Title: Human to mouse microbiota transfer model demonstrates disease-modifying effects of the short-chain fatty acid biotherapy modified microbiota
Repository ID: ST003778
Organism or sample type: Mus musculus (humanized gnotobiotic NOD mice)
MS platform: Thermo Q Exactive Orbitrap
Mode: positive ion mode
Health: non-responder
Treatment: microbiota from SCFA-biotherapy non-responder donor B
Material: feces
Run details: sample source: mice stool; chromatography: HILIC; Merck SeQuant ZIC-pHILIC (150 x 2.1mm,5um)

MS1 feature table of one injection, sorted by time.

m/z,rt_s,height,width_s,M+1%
227.128,650,2.6e6,15,-
134.060,650,2.2e6,15,-
214.119,650,1.3e6,20,-
208.142,650,1.2e6,14,-
208.094,651,4.5e6,9,-
175.079,651,4.1e6,15,-
208.023,651,2.6e6,10,-
453.235,651,2.4e6,12,-
214.071,651,2.3e6,55,-
202.119,651,2.0e6,35,-
498.124,651,1.2e6,14,-
280.165,651,1.1e6,14,-
258.146,651,1.1e6,15,-
200.103,651,1.1e6,9,-
342.156,652,3.5e6,22,-
324.111,652,1.8e6,24,-
508.144,652,1.7e6,12,-
396.186,652,1.3e6,38,-
244.155,652,1.3e6,39,-
476.330,652,1.1e6,12,-
349.152,653,2.5e6,7,-
208.077,653,2.1e6,11,-
373.161,653,2.1e6,22,-
165.076,653,1.4e6,17,-
266.089,653,1.3e6,34,-
483.219,653,1.1e6,12,-
184.097,653,1.0e6,27,-
288.144,654,2.6e6,22,-
232.082,654,2.0e6,19,-
285.109,654,1.8e6,24,-
415.182,654,1.5e6,32,-
382.162,654,1.3e6,22,-
356.133,654,1.2e6,20,-
214.108,655,3.2e6,24,-
259.113,655,1.1e6,35,-
295.142,655,3.7e6,14,-
196.109,655,3.2e6,14,-
225.099,655,3.0e6,14,-
198.088,655,2.7e6,15,-
334.177,655,2.4e6,14,-
205.119,655,1.9e6,16,-
400.181,655,1.6e6,21,-
299.160,655,1.3e6,79,-
260.103,655,1.1e6,15,-
302.155,656,2.1e6,21,-
340.159,656,2.0e6,25,-
319.150,656,1.9e6,15,-
278.112,656,1.6e6,9,-
383.182,656,1.5e6,25,-
300.144,657,2.7e6,60,-
556.167,657,1.5e6,40,-
250.129,658,2.4e6,31,-
219.088,658,1.8e6,21,-
359.241,658,1.8e6,25,-
435.240,658,1.3e6,14,-
307.103,658,1.3e6,24,-
305.150,658,1.2e6,17,-
389.204,658,1.1e6,19,-
147.066,659,1.5e6,28,-
229.119,659,1.2e6,45,-
310.092,659,1.2e6,27,-
382.198,659,1.1e6,44,-
374.217,659,1.1e6,10,-
323.161,659,1.0e6,60,-
225.112,660,1.9e6,14,-
406.172,660,1.7e6,24,-
410.202,660,1.4e6,17,-
179.107,660,1.3e6,14,-
228.099,661,4.2e6,17,-
260.150,661,3.7e6,15,-
127.039,661,2.2e6,63,-
421.159,661,2.0e6,24,-
295.166,661,1.1e6,15,-
438.197,661,1.1e6,19,-
298.115,662,3.7e6,29,-
243.123,662,3.2e6,14,-
265.105,662,2.5e6,13,-
266.125,662,2.0e6,23,-
199.080,662,1.5e6,18,-
281.114,663,4.7e6,24,-
148.061,663,3.3e6,15,-
278.089,663,2.1e6,15,-
227.114,663,1.9e6,16,-
394.171,663,1.4e6,15,-
311.160,663,1.3e6,24,-
92.110,663,1.2e6,17,-
418.230,663,1.0e6,26,-
213.087,664,2.4e6,19,-
332.151,664,2.1e6,26,-
384.188,664,1.7e6,26,-
237.096,664,1.1e6,16,-
336.166,664,1.0e6,8,-
289.092,665,4.8e6,72,-
297.181,665,2.7e6,15,-
100.076,665,1.4e6,25,-
174.124,665,2.7e6,13,-
255.146,665,1.4e6,20,-
294.119,665,1.3e6,10,-
329.171,665,1.2e6,32,-
375.192,666,5.0e6,16,24
183.075,666,4.1e6,14,-
210.077,666,3.2e6,22,-
252.087,666,2.8e6,21,-
236.067,666,2.2e6,16,-
387.187,666,1.3e6,28,-
227.053,666,1.2e6,19,-
178.108,667,3.0e6,42,-
289.113,667,2.7e6,25,-
269.112,667,2.0e6,57,-
118.075,667,1.5e6,7,-
371.182,667,1.3e6,58,-
358.149,667,1.1e6,28,-
432.150,667,1.1e6,39,-
412.147,668,3.5e6,28,-
118.095,668,2.5e6,9,-
350.145,668,2.1e6,85,-
325.139,668,1.9e6,31,-
289.174,668,1.3e6,17,-
338.124,668,1.1e6,20,-
178.072,669,2.2e6,31,-
278.150,669,1.5e6,14,-
285.145,669,1.3e6,23,-
119.084,669,1.0e6,19,-
214.083,670,4.0e6,18,-
203.140,670,2.2e6,14,-
187.072,670,2.1e6,16,-
359.145,670,2.0e6,21,-
392.165,670,1.4e6,26,-
282.108,671,2.6e6,25,-
176.129,671,2.3e6,17,-
297.145,672,4.0e6,17,-
334.093,672,1.6e6,18,-
209.093,672,1.3e6,16,-
180.116,672,1.2e6,18,-
456.209,672,1.1e6,25,-
353.134,672,1.1e6,34,-
204.033,673,5.3e6,16,-
202.108,673,4.2e6,27,-
231.087,673,1.3e6,33,-
265.155,674,1.8e6,19,-
118.073,674,1.7e6,7,-
436.192,674,1.1e6,36,-
246.060,675,5.0e6,16,-
195.114,675,2.5e6,13,-
374.158,676,3.9e6,47,-
368.155,676,2.9e6,27,-
112.051,676,1.5e6,13,-
343.198,676,1.3e6,17,-
256.130,676,3.3e6,33,-
236.128,676,2.3e6,13,-
322.189,676,1.6e6,17,-
353.172,676,1.5e6,58,-
280.166,676,1.5e6,17,-
188.103,676,1.3e6,25,-
415.182,676,1.3e6,17,-
333.156,676,1.3e6,10,-
309.108,676,1.1e6,36,-
428.176,676,1.1e6,15,-
191.103,677,4.0e6,28,-
274.128,677,1.6e6,60,-
119.055,677,1.3e6,13,-
179.092,677,1.3e6,14,-
288.089,677,1.1e6,14,-
259.080,678,3.1e6,24,-
201.075,678,3.0e6,18,-
158.093,678,1.9e6,15,-
341.171,678,1.4e6,18,-
331.101,679,1.8e6,57,-
190.072,679,1.4e6,23,-
151.062,680,3.4e6,15,-
296.075,680,1.4e6,21,-
261.117,680,1.1e6,17,-
271.129,681,3.6e6,27,-
267.110,681,2.1e6,17,-
243.098,681,1.5e6,36,-
254.124,681,1.2e6,40,-
317.135,681,1.0e6,52,-
152.054,682,2.9e6,13,-
253.119,682,2.7e6,28,-
357.165,682,2.6e6,28,-
447.744,683,1.6e6,24,-
264.087,683,1.0e6,16,-
273.157,684,2.1e6,22,-
104.053,684,1.8e6,16,-
344.093,684,1.8e6,17,-
138.049,684,1.4e6,12,-
257.125,684,1.4e6,20,-
314.172,685,2.9e6,17,-
182.103,685,1.9e6,13,-
352.160,685,1.2e6,47,-
294.182,685,1.2e6,15,-
375.224,685,1.2e6,43,-
305.135,685,1.1e6,28,-
277.118,686,2.5e6,20,-
236.150,686,2.2e6,17,-
261.181,686,1.7e6,19,-
157.061,686,1.7e6,13,-
431.178,686,1.6e6,37,-
321.145,686,1.2e6,26,-
304.153,687,2.1e6,29,-
